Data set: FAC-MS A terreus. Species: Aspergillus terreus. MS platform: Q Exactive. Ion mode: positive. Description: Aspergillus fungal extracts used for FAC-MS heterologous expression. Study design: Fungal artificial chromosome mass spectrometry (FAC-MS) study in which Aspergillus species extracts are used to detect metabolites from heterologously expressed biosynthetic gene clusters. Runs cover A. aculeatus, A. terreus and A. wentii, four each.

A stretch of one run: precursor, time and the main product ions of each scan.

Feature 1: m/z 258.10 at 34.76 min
106.0293 14
164.0790 3
211.0480 4
212.1073 5
225.0661 73
226.0711 100
227.0746 5
229.0584 3
258.0962 7

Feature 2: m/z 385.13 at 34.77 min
105.0340 53
106.0373 40
107.0381 5
107.0414 6
134.0602 19
135.0636 18
249.0661 100
250.0695 63
251.0726 42
252.0748 5
261.0662 14
278.0926 22
279.0960 7
323.1176 19
324.1212 9
366.1242 72
367.1273 40
385.1266 5

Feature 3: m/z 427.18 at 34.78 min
105.0340 81
106.0374 4
134.0603 22
249.0661 75
250.0698 7
338.1286 6
364.1079 9
382.1187 100
383.1222 15

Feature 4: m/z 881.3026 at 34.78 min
173.0963 81
191.1068 9
203.0340 26
217.0496 6
287.0703 12
301.1223 10
317.1172 60
319.1329 8
329.1170 100
330.1205 9
335.1275 21
345.1118 82
346.1159 8
347.1275 8
355.0962 10
363.1225 21
373.1070 15
391.1178 38

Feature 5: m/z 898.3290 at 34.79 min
173.0963 65
191.1068 33
203.0341 26
293.0811 11
317.1173 24
319.1331 9
329.1170 100
335.1277 16
345.1119 66
347.1277 22
353.1383 12
361.1432 12
363.1226 50
365.1379 10
373.1071 16
391.1180 84
423.1446 27
441.1552 15

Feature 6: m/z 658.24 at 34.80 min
105.0340 76
134.0603 17
157.0497 5
225.0660 6
226.0712 7
249.0662 67
250.0696 7
338.1284 6
364.1086 8
382.1189 100
383.1224 15

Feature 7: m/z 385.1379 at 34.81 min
105.0340 48
106.0374 35
107.0381 4
107.0408 6
134.0603 17
135.0636 15
249.0661 100
250.0696 56
251.0725 32
252.0750 5
261.0661 16
262.0696 6
278.0927 23
279.0963 8
323.1179 22
324.1212 12
366.1239 72
367.1272 46

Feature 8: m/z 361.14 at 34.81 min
259.0755 4
287.0706 13
301.1227 6
302.1299 4
311.1062 4
329.1171 100
330.1203 12

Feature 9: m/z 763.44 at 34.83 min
105.0340 75
106.0373 4
134.0602 17
249.0660 63
250.0696 7
338.1284 6
364.1079 8
382.1186 100
383.1220 17

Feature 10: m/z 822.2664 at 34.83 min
105.0340 65
134.0603 15
249.0661 59
250.0698 4
338.1285 5
364.1079 8
382.1187 100
383.1222 11

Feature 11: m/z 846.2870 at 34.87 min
150.0552 32
182.0815 11
225.0661 100
226.0696 5

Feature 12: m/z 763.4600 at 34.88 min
105.0340 76
106.0374 4
134.0603 18
249.0661 66
250.0696 8
338.1285 6
364.1080 9
382.1187 100
383.1219 20

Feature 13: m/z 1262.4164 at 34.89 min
105.0340 35
134.0603 8
249.0661 36
250.0696 6
338.1285 4
364.1075 5
382.1173 100
383.1222 30

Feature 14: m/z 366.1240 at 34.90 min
249.0662 100
250.0697 7
323.1180 11
366.1237 56

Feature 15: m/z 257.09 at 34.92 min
106.0293 20
225.0661 100
226.0701 12
257.0923 35

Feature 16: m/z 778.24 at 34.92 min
105.0340 16
249.0661 80
250.0702 4
264.0769 6
352.1077 5
380.1032 100
381.1064 8
382.1190 19

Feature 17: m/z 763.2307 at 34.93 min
105.0340 67
134.0602 16
249.0660 62
250.0693 5
338.1284 6
364.1080 7
382.1185 100
383.1218 12

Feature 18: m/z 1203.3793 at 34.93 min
105.0340 32
134.0603 8
249.0661 34
338.1285 4
364.1077 5
382.1172 100
383.1224 13

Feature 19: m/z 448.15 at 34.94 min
149.0235 4
152.0708 6
224.0821 3
225.0660 4
416.1248 100
417.1282 13
418.1039 7
448.1512 83

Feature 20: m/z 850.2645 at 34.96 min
105.0341 10
225.0662 6
226.0699 4
249.0662 59
250.0696 3
264.0773 6
303.1241 3
352.1082 5
380.1033 100
381.1068 9
382.1189 8

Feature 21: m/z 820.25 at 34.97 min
105.0339 67
134.0602 16
191.1067 7
249.0659 57
250.0694 3
338.1284 7
364.1073 9
382.1185 100
383.1216 11

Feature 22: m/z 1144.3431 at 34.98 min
105.0340 36
134.0603 8
249.0661 35
338.1284 4
364.1078 6
382.1179 100
383.1221 10

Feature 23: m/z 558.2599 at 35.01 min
105.0340 80
134.0603 22
249.0662 74
250.0697 6
260.1285 9
338.1288 6
364.1080 9
382.1187 100
383.1222 13

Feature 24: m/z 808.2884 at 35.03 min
105.0340 23
134.0602 4
249.0660 20
382.1186 100
383.1218 10

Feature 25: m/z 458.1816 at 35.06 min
161.0963 13
173.0964 67
179.1069 14
191.1069 100
203.0341 40
275.0706 16
279.0655 12
293.0811 25
309.0759 25
317.1172 16
319.1328 15
329.1170 33
335.1276 28
345.1122 18
347.1276 32
353.1383 28
363.1226 47
391.1180 15

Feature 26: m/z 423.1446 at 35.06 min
105.0340 52
121.0288 7
134.0603 17
173.0964 100
174.0995 7
203.0341 17
225.0661 5
249.0661 41
287.0707 10
301.1225 8
317.1174 55
318.1211 11
329.1172 26
335.1280 6
345.1120 16
355.0964 5
382.1190 27
383.1227 5

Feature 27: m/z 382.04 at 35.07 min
105.0340 100
134.0603 39
249.0661 87
250.0693 5
338.1287 4
364.1079 9

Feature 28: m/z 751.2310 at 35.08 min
105.0340 100
106.0373 3
353.0916 81
354.0953 10
382.1186 4

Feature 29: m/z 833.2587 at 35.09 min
196.0607 52
214.0713 22
225.0661 100
226.0697 4
228.0869 12
382.1185 3

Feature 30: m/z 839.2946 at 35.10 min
105.0341 29
134.0604 5
173.0964 15
191.1070 22
203.0343 8
249.0664 29
293.0813 7
329.1172 9
347.1278 11
353.1387 7
363.1229 20
365.1385 7
382.1190 100
383.1223 12
384.1350 5
391.1187 7
423.1453 5
441.1556 7
